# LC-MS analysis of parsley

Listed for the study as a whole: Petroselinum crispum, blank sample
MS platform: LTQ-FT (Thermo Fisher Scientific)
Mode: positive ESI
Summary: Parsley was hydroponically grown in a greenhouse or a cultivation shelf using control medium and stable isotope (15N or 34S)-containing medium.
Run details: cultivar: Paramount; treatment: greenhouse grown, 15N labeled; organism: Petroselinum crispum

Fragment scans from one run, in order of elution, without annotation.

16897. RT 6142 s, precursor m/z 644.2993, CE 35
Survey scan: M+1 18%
**s [30-100%]** 536.430 584.685 585.387 590.491 626.045 626.806
**m [5-30%]** 433.022

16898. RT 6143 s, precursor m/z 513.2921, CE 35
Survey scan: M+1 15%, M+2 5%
**s [30-100%]** 390.322 401.736 487.456 496.462

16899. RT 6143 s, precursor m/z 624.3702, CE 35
**s [30-100%]** 209.046 221.187 252.923 254.115 255.284 264.994 309.844 323.973 325.023 363.282 366.908
**m [5-30%]** 193.125 206.891 222.988 236.995 264.099 297.010 345.305 515.153 516.589 523.574 606.507

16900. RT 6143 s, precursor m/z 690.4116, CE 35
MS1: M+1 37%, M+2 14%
**s [30-100%]** 332.131 404.233 467.221 527.572 531.404 533.459 575.708 599.839 616.456 623.828 631.579 643.750 646.722 671.474 672.172
**m [5-30%]** 253.141 463.370 654.480

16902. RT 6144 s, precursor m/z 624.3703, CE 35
**s [30-100%]** 191.102 193.020 208.061 209.004 235.049 236.996 253.061 265.177 281.092 324.985 363.350
**m [5-30%]** 207.091 210.172 236.005 252.078 254.169 279.937 296.169 298.167 324.004 505.118 523.325

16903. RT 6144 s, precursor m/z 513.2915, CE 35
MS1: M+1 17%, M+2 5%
**s [30-100%]** 202.845 330.260 379.426 469.872 487.526 496.392 498.471
**m [5-30%]** 361.448

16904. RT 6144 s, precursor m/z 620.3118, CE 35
**s [30-100%]** 191.029 207.034 219.037 235.009 251.129 263.027
**m [5-30%]** 221.096 237.153 265.073 278.955 295.110 306.997 323.011 338.770 350.829 512.036 512.842
**w [0-5%]** 177.075 422.974

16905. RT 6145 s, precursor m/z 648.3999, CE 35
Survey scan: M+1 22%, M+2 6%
**s [30-100%]** 207.203 218.767 234.853 251.140 263.025 264.199 310.053 370.002 480.510 547.225 631.169
**m [5-30%]** 208.168 252.205 306.848 323.088 447.147 467.149 481.419 512.229 519.532 593.666 629.826

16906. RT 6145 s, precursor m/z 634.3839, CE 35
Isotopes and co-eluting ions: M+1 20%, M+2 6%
**s [30-100%]** 191.049 192.949 219.010 221.125 221.879 223.010 234.941 237.170 251.046 253.151 265.126 478.498
**m [5-30%]** 191.967 207.236 209.102 252.116 263.172 263.950 279.047 323.017 324.071 341.360

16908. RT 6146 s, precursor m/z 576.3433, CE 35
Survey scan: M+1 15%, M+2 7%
**s [30-100%]** 207.045 251.010 263.055
**m [5-30%]** 163.076 190.939 219.029 221.091 235.116 278.997 295.019 306.927 338.864 350.925 469.047
**w [0-5%]** 175.075 177.045

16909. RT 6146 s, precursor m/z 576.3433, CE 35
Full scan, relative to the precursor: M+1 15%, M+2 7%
**s [30-100%]** 206.992 251.022 262.983
**m [5-30%]** 163.052 177.118 190.917 207.974 218.981 220.063 221.128 234.961 252.075 263.958 278.873 294.905 306.819 468.900 469.957
**w [0-5%]** 175.036 191.956 296.009 307.866

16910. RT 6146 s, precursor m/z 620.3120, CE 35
**s [30-100%]** 191.030 207.076 219.026 234.973 251.048 263.096
**m [5-30%]** 177.035 221.059 265.094 278.962 294.969 307.181 323.004 350.837 394.803 512.905
**w [0-5%]** 189.107 202.994 237.018 321.045 368.719 512.181

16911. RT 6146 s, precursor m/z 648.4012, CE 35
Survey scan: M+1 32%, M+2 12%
**s [30-100%]** 197.067 207.225 263.167 264.060 280.206 368.258 473.319 480.335 495.278 513.595 537.077 575.895 577.339 591.373 605.023 631.581
**m [5-30%]** 457.207 477.474 545.445 561.485 585.574 593.368

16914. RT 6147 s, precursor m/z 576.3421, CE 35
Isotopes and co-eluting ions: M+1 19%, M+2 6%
**s [30-100%]** 207.005 250.987 263.037
**m [5-30%]** 163.086 177.026 190.969 219.003 221.127 234.911 278.910 295.039 306.937 338.863 350.829 469.039
**w [0-5%]** 175.009 203.062 426.660 468.397

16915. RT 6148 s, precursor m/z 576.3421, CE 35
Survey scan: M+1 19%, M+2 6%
**s [30-100%]** 206.987 251.007 263.054
**m [5-30%]** 163.058 191.030 208.089 219.019 234.939 252.143 264.028 278.927 294.953 306.963 338.796 350.833 468.812
**w [0-5%]** 175.059 177.065 221.075 426.870 469.930

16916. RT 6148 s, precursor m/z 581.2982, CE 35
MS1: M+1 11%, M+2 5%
**s [30-100%]** 250.799 253.093 254.123 275.263 319.225 461.251 473.181 562.444 563.346
**m [5-30%]** 202.921 209.094 210.002 221.056 254.955 265.123 267.162 299.240 309.109 320.239 505.555 517.410 535.482

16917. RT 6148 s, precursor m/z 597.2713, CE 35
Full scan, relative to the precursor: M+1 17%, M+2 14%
**s [30-100%]** 578.465 579.293
**m [5-30%]** 301.782 307.118 354.951 366.411 370.442 381.361 390.476 401.078 403.272 411.157 428.962 473.288 511.003 533.224 537.265 538.343 550.997 560.418 566.698 582.033

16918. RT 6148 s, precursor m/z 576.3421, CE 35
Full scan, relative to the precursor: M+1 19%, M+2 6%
**s [30-100%]** 190.982 207.003 207.997 250.996 252.018 253.044 263.033 264.093 469.896
**m [5-30%]** 163.069 192.049 209.146 219.051 220.105 221.045 234.927 265.048 278.864 279.939 295.151 296.069 469.072

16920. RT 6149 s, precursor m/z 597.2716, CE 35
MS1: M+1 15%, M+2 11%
**s [30-100%]** 351.423 550.239 578.990
**m [5-30%]** 283.300 293.309 333.214 355.317 389.329 422.867 424.816 464.398 465.441 475.499 481.523 491.024 493.266 523.345 533.202 547.559 553.277 561.227 579.881

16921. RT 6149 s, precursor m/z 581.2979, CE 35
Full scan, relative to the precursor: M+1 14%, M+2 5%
**s [30-100%]** 209.264 252.789 255.108 265.191 275.184 319.188 472.830 562.954
**m [5-30%]** 165.033 210.164 223.083 263.282 266.147 278.925 309.040 342.733 373.097 471.057 494.466 506.164 517.093 520.250

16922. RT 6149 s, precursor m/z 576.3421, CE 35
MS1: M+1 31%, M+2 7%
**s [30-100%]** 207.071 208.039 251.072 252.065 262.980 264.019 469.821
**m [5-30%]** 163.012 190.946 191.995 209.094 218.962 220.001 221.097 235.043 253.092 265.103 279.039 280.009 294.949 295.984 468.875

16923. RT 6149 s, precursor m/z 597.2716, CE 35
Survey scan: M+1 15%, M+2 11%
**s [30-100%]** 249.137 291.197 312.064 342.075 350.905 408.322 418.913 492.913 527.279 540.433 579.366
**m [5-30%]** 224.258 347.377 538.177 577.832 580.155

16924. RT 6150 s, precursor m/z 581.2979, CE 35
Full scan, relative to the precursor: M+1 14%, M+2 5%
**s [30-100%]** 319.262

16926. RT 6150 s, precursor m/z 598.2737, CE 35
**s [30-100%]** 221.261 302.291 388.127 401.227 415.273 493.949 553.657 580.897
**m [5-30%]** 508.259 579.560

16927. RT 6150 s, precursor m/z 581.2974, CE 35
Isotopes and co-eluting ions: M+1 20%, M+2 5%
**s [30-100%]** 581.307

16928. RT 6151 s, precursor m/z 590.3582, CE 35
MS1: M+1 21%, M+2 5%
**s [30-100%]** 190.962 207.057 218.980 251.110 263.008
**m [5-30%]** 188.798 221.052 235.006 278.932 295.011 307.235 309.360 350.739 468.368 571.592
**w [0-5%]** 174.972 177.209 203.120 321.215 339.229 529.156

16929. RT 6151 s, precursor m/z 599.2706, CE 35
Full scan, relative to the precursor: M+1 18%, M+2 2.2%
**s [30-100%]** 175.082 193.018 263.290 365.404 445.312 453.183 492.950 507.357 537.612 541.361 581.639
**m [5-30%]** 179.056 189.026 391.336 419.392 554.689

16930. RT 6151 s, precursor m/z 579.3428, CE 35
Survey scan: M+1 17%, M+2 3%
**s [30-100%]** 191.017 206.977 208.077 209.024 250.987 252.095 253.022 265.025 470.933
**m [5-30%]** 165.009 191.977 219.033 219.949 221.030 254.042 263.069 264.008 278.979 294.864 296.949 352.799 469.979

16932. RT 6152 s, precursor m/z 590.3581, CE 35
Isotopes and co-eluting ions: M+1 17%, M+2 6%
**s [30-100%]** 206.986 251.060 263.044
**m [5-30%]** 174.970 191.087 203.013 219.074 221.132 235.011 279.036 307.032 350.739 468.774
**w [0-5%]** 176.981 189.242 237.116 281.077 295.194 571.070

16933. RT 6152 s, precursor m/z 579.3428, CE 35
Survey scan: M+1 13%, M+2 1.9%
**s [30-100%]** 190.938 206.969 208.225 209.062 221.026 251.042 252.119 253.072 265.007 470.953
**m [5-30%]** 165.072 192.003 193.001 218.994 219.978 235.005 263.008 264.057 278.892 296.936 352.851 470.140

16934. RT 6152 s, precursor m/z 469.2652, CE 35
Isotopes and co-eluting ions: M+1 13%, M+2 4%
**s [30-100%]** 174.940 183.104 315.149 369.074 413.326 421.296 451.374
**m [5-30%]** 361.124 403.195

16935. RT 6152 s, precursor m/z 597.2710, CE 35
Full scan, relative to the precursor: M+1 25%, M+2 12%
**s [30-100%]** 191.078 445.679 539.656 581.582

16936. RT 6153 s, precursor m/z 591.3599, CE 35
**s [30-100%]** 207.005 208.014 218.982 251.096 252.088 262.903 264.019
**m [5-30%]** 175.994 177.170 191.122 192.000 203.042 220.099 221.180 222.117 235.233 264.980 278.992 280.002 295.939 351.814 470.059

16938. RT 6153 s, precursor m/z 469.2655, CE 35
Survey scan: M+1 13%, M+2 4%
**s [30-100%]** 206.979 295.991 381.418 451.243
**m [5-30%]** 259.322 265.169 427.096

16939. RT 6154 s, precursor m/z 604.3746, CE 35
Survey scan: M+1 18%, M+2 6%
**s [30-100%]** 206.978 251.074 262.987
**m [5-30%]** 174.822 177.058 219.023 221.080 235.178 262.031 278.895 295.129 307.120 468.823
**w [0-5%]** 172.939 202.953 247.255 291.338 293.088 321.397 351.053 549.275 586.671

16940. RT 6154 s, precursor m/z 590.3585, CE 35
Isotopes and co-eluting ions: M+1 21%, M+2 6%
**s [30-100%]** 191.040 206.970 208.009 218.913 219.998 250.984 252.074 263.049 264.103
**m [5-30%]** 177.029 178.112 192.086 203.000 221.106 222.115 235.142 278.981 279.962 307.035 308.098 351.958 395.050

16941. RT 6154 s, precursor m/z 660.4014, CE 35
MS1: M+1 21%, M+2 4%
**s [30-100%]** 468.954 597.617 616.464 641.433 642.292 643.025
**m [5-30%]** 245.131 251.169 252.090 296.729 395.398 446.718 459.707 467.372 470.857 491.682 515.890 517.326 524.759 528.344 617.375 625.314

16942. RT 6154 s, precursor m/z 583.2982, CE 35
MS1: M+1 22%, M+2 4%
**s [30-100%]** 582.350
**m [5-30%]** 583.447

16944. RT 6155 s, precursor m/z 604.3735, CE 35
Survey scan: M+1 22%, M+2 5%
**s [30-100%]** 207.020 251.074 262.987
**m [5-30%]** 177.020 190.902 219.010 221.091 234.933 278.854 295.000 306.977 350.781 469.113
**w [0-5%]** 175.066 203.192 297.224

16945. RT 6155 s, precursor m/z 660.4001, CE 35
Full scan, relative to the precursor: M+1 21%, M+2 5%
**s [30-100%]** 468.660 616.204 641.321 642.440
**m [5-30%]** 207.018 375.388 406.353 413.272 469.360 480.293 495.301 508.409 517.601 522.994 541.305 553.848 599.100 600.015 601.585 614.093 623.610 627.965

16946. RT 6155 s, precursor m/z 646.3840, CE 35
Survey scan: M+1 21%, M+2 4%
**s [30-100%]** 392.180 548.745 609.829 628.529
**m [5-30%]** 459.059 478.898 532.594 627.521

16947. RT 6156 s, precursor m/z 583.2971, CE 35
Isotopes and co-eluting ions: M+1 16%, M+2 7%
**s [30-100%]** 319.287

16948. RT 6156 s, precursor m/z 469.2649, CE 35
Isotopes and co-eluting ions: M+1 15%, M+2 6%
**s [30-100%]** 206.999 213.028 261.912 424.482

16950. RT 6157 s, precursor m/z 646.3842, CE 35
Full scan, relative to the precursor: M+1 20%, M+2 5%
**s [30-100%]** 599.887 628.471
**m [5-30%]** 573.160 600.646

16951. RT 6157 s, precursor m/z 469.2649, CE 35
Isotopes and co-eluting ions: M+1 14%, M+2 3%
**s [30-100%]** 321.390

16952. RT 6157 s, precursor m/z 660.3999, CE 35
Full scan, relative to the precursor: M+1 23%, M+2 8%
**s [30-100%]** 353.257 601.467 643.390
**m [5-30%]** 191.102 221.214 264.967 345.243 399.110 517.551 533.811 559.036 574.774 587.748 591.376 603.251 605.466 615.294 615.931 617.496 624.965 625.766 642.460

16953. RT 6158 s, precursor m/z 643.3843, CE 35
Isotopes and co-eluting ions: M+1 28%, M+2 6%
**s [30-100%]** 213.263 392.471 489.172 541.586 575.788 614.250 624.313 625.576
**m [5-30%]** 374.426 495.226

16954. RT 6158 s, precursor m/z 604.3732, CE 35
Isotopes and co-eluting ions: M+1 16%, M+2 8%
**s [30-100%]** 207.187 208.021 251.170 252.074 263.004 264.068
**m [5-30%]** 177.125 191.065 192.020 212.919 219.231 221.072 238.854 305.161 306.741 348.253 351.841 399.082 531.312 577.447 578.055 587.738

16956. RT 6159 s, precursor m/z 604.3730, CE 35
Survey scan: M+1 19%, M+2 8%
**s [30-100%]** 207.121 208.098 251.049 252.172 262.985 263.969
**m [5-30%]** 177.201 190.883 216.169 218.850 220.076 295.057 296.091 307.806 339.099 351.802 378.984 587.566
**w [0-5%]** 176.107 236.105 470.089 517.664

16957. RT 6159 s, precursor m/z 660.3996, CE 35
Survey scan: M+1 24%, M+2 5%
**s [30-100%]** 353.114 573.482 601.570 643.417
**m [5-30%]** 205.118 219.975 220.853 359.116 375.335 417.163 445.487 447.497 470.011 499.570 533.880 543.410 559.382 568.420 574.400 603.651 617.179 628.716

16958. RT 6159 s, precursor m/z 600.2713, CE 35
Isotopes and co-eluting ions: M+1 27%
**s [30-100%]** 316.943 350.212 387.299 523.728 525.309 581.600 582.500
**m [5-30%]** 241.272 243.156 251.098 271.191 301.064 305.057 350.864 383.443 402.179 414.199 418.981 519.667 551.602 558.576 563.410

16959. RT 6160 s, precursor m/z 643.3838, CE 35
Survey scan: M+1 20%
**s [30-100%]** 252.023 262.161 321.022 472.261 527.670 558.841 579.677 582.339 584.709 597.400 625.945

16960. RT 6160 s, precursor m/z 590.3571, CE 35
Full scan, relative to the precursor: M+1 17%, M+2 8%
**s [30-100%]** 207.174 208.113 532.515 533.447 573.322
**m [5-30%]** 209.209 220.850 264.962 279.960 281.210 311.183 352.029 491.205 574.197

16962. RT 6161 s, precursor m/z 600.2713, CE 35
**s [30-100%]** 193.205 225.164 277.098 319.285 335.266 429.372 460.361 489.442 523.455 582.107
**m [5-30%]** 191.860 209.200 211.074 229.062 235.284 285.240 312.148 413.347 507.326 508.770 550.275 567.559

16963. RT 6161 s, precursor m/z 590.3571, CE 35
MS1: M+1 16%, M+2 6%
**s [30-100%]** 533.259 564.814
**m [5-30%]** 206.958 209.204 250.763 252.086 263.163 265.288 277.981 489.012 490.441 517.717 532.310 536.569 574.766

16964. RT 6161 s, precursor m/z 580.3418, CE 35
**s [30-100%]** 207.009 209.048 220.217 251.001 251.985 252.954 253.968
**m [5-30%]** 164.885 191.085 208.044 221.056 255.027 263.101 264.172 265.236 266.128 267.075 308.370 309.140 351.765 354.007 471.954

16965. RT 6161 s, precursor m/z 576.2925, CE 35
**s [30-100%]** 207.011 251.028 263.077
**m [5-30%]** 163.040 176.962 191.036 219.019 234.942 278.990 295.080 306.968 350.772 468.760
**w [0-5%]** 221.017 338.855 378.985 394.440 426.651

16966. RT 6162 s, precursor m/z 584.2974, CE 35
**s [30-100%]** 319.218

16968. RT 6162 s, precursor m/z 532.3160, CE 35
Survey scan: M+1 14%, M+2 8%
**s [30-100%]** 163.005 206.990 251.015
**m [5-30%]** 263.014 294.835 350.834 424.355 425.008
**w [0-5%]** 176.990 190.992 218.967 234.832 335.046

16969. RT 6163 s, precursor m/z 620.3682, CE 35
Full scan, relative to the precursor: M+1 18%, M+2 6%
**s [30-100%]** 191.028 206.979 219.015 234.991 251.049 263.105
**m [5-30%]** 177.039 203.133 221.019 237.064 279.039 294.742 306.720 322.797 350.803 512.787 601.683 602.731
**w [0-5%]** 175.213 307.383 321.245 474.353
